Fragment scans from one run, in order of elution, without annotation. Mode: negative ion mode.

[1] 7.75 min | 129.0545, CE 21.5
over 33%: 99.9245 84.9837 85.0278
8 to 33%: 129.0541 99.9301 84.9367 72.9951 61.0315

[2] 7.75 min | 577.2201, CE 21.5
over 33%: 246.9637
8 to 33%: 115.9195 70.0108 70.0065
up to 8%: 100.9322 262.9588 116.9274 112.9843 245.9568 387.2049

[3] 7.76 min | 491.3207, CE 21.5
over 33%: 491.3201
8 to 33%: 163.0325
up to 8%: 193.9258 96.9586 298.8649 410.4160 468.8951 297.8684 354.1083 123.9733

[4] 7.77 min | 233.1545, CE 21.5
over 33%: 233.1543
up to 8%: 70.8959 83.0486 159.0652 163.0317 76.9058 135.9180 97.0840

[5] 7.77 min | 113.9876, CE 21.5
over 33%: 68.9943 69.9976 97.9299
8 to 33%: 113.9879

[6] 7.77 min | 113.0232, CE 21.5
over 33%: 68.9943

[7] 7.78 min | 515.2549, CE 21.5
over 33%: 112.9843
8 to 33%: 163.0327 68.9941
up to 8%: 107.0505

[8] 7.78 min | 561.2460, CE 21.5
over 33%: 158.9745 115.9192 163.0325
8 to 33%: 100.9323
up to 8%: 284.0182 156.8076 85.8906 172.0411 100.1039 127.9631

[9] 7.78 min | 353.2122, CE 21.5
over 33%: 353.2123
up to 8%: 71.1807 71.1849 71.1881 147.6729 75.2114 80.9445 175.4647

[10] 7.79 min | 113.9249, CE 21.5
over 33%: 113.9249
8 to 33%: 68.9942 69.9976 97.9299
up to 8%: 71.0730 59.0486 57.0332

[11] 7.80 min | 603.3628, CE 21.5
over 33%: 163.0325
up to 8%: 603.3625

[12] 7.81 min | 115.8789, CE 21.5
over 33%: 99.9244
8 to 33%: 70.9163

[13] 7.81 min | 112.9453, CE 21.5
over 33%: 68.9943

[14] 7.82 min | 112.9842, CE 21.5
over 33%: 68.9943
8 to 33%: 112.9843

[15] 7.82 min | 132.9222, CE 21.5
over 33%: 115.9194
8 to 33%: 132.9223 100.9322
up to 8%: 116.9196

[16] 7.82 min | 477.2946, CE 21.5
over 33%: 163.0325
up to 8%: 477.2942

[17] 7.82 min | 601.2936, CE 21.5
over 33%: 163.0325 112.9842
8 to 33%: 68.9942
up to 8%: 71.0063 71.0020

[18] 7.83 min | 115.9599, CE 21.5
over 33%: 99.9243
8 to 33%: 68.9789
up to 8%: 68.9831

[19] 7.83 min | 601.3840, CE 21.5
over 33%: 163.0325 112.9843
up to 8%: 68.9943 601.3838

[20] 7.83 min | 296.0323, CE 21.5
over 33%: 296.0323
up to 8%: 259.9045 146.0003

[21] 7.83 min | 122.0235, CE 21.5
over 33%: 122.0235 94.0285
8 to 33%: 70.8779
up to 8%: 58.0714 51.0527 75.9062

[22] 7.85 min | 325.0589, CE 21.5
over 33%: 325.0588
8 to 33%: 162.0245 69.0808 163.0322 69.0765
up to 8%: 161.0173 174.9543 150.8619

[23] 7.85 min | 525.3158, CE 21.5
over 33%: 163.0326
8 to 33%: 271.0914
up to 8%: 162.0248 253.2174 70.9682 243.0955

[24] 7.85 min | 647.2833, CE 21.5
over 33%: 158.9745 115.9194
8 to 33%: 100.9322 163.0323
up to 8%: 112.9838 601.5348 313.7267 67.9791 140.0278 86.9181

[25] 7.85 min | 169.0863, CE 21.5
over 33%: 125.0959 169.0861
up to 8%: 97.0643 125.0598 71.0487

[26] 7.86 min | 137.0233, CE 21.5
over 33%: 68.9479 93.0331 137.0234 68.9437
up to 8%: 132.8775

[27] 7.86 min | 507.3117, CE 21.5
over 33%: 507.3111
8 to 33%: 331.1921
up to 8%: 59.0122 343.1899 163.1113 163.0326 434.8923 240.7742 150.8792

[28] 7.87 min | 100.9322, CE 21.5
over 33%: 100.9322
up to 8%: 70.9243 70.9201

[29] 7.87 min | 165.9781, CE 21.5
over 33%: 165.9781
up to 8%: 134.0058 57.9745 70.8790

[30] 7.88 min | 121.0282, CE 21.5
over 33%: 121.0282 68.9459
up to 8%: 94.0282

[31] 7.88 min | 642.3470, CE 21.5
over 33%: 158.9744 69.0055 115.9194
8 to 33%: 100.9323
up to 8%: 112.9845 163.0333 472.3361 159.0647 100.9265 471.3358

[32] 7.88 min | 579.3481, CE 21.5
over 33%: 579.3484 68.9446
up to 8%: 283.1702 251.7154 78.1105

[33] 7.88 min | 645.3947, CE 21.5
over 33%: 645.3947
8 to 33%: 163.0325 287.1223 389.1539 407.1673
up to 8%: 112.9840 333.1296 147.0555 617.4023 626.2300

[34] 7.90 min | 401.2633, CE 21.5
over 33%: 401.2632 163.0325
8 to 33%: 373.2684
up to 8%: 147.0553 162.0243 339.2808

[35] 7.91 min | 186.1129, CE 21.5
over 33%: 186.1127 125.0959
8 to 33%: 158.8923 142.8971
up to 8%: 142.0940 59.0568

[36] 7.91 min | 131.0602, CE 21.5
over 33%: 131.0604 113.9250
8 to 33%: 99.9244 87.0437
up to 8%: 85.0643 98.9377 88.9493 95.0340

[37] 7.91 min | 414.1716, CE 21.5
over 33%: 369.1739 99.9246 144.9220
8 to 33%: 194.0152 115.9194 195.0191 369.2166 100.9324
up to 8%: 87.9746

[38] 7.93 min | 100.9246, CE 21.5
over 33%: 100.9322
8 to 33%: 99.9244 100.9247
up to 8%: 100.8995

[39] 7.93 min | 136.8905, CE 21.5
over 33%: 136.8906
8 to 33%: 93.0332
up to 8%: 127.0616

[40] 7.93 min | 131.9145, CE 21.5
over 33%: 115.9194
up to 8%: 100.9322 99.9244

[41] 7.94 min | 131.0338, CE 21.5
over 33%: 113.9250 70.0544
8 to 33%: 99.9245 87.0436 131.0336 85.0644
up to 8%: 113.0228 74.9209 122.0162

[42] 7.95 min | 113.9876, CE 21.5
over 33%: 68.9943 69.9976
8 to 33%: 97.9298 113.9877
up to 8%: 59.0487 92.8797 103.0503

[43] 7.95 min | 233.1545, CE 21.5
over 33%: 233.1543
up to 8%: 83.0488 200.9009

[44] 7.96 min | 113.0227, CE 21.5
over 33%: 68.9943

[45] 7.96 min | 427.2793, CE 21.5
over 33%: 427.2787
8 to 33%: 163.0325 399.2838
up to 8%: 147.0551 162.0250 344.2755 169.1564 62.0524

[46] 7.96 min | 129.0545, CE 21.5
over 33%: 99.9242 85.0280 84.9836 129.0545
8 to 33%: 84.9372 109.8496 123.9087

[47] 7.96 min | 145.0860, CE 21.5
over 33%: 115.9194 100.9322
8 to 33%: 116.9195
up to 8%: 99.9243 101.9324 116.9273 101.0593 83.0489 145.0856

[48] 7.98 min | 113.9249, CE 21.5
over 33%: 113.9249 68.9943 69.9976
8 to 33%: 97.9298
up to 8%: 59.0487

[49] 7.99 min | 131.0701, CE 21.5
over 33%: 113.9249 99.9243
8 to 33%: 87.0436 85.0645
up to 8%: 98.9377 52.9906 70.9216

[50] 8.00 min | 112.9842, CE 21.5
over 33%: 68.9943
8 to 33%: 112.9843

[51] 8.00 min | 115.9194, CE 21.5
over 33%: 115.9194
8 to 33%: 99.9243

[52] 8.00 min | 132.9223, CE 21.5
over 33%: 115.9194
8 to 33%: 132.9222 100.9322
up to 8%: 116.9196

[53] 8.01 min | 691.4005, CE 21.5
over 33%: 645.3940
8 to 33%: 389.1545 287.1234
up to 8%: 163.0323 158.9748 407.1658 115.9189 660.5183

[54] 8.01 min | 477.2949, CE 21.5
over 33%: 163.0325
8 to 33%: 69.0976
up to 8%: 69.0934 477.2931

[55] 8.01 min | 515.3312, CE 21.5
over 33%: 515.3310
8 to 33%: 163.0326 487.3343
up to 8%: 70.9199 112.9841 147.0551 321.7514 59.0121 200.0578 108.9432

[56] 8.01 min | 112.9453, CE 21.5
over 33%: 68.9942

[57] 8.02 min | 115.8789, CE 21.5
over 33%: 99.9244

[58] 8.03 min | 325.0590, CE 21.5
over 33%: 325.0590
8 to 33%: 162.0247 69.0807 163.0327
up to 8%: 69.0765 161.0164 292.0837 175.8653 279.2324 151.0535

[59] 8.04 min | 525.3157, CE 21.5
over 33%: 163.0326
8 to 33%: 271.0912
up to 8%: 162.0248 253.2172 243.0963

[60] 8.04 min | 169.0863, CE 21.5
over 33%: 125.0959 169.0858
8 to 33%: 125.0594 71.0485
up to 8%: 97.0641

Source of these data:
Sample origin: Solanum lycopersicum
MS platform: Thermo Q Exactive Plus Orbitrap
Study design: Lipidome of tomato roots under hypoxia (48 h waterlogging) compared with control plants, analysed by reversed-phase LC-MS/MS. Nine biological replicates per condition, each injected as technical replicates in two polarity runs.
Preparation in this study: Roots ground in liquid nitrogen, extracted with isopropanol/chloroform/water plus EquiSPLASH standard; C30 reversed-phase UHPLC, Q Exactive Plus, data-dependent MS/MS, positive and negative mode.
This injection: method: C30 reversed phase, negative mode; treatment: control (no waterlogging); extract: isopropanol/chloroform/methanol lipid extraction; material: roots; strain: Moneymaker
Project: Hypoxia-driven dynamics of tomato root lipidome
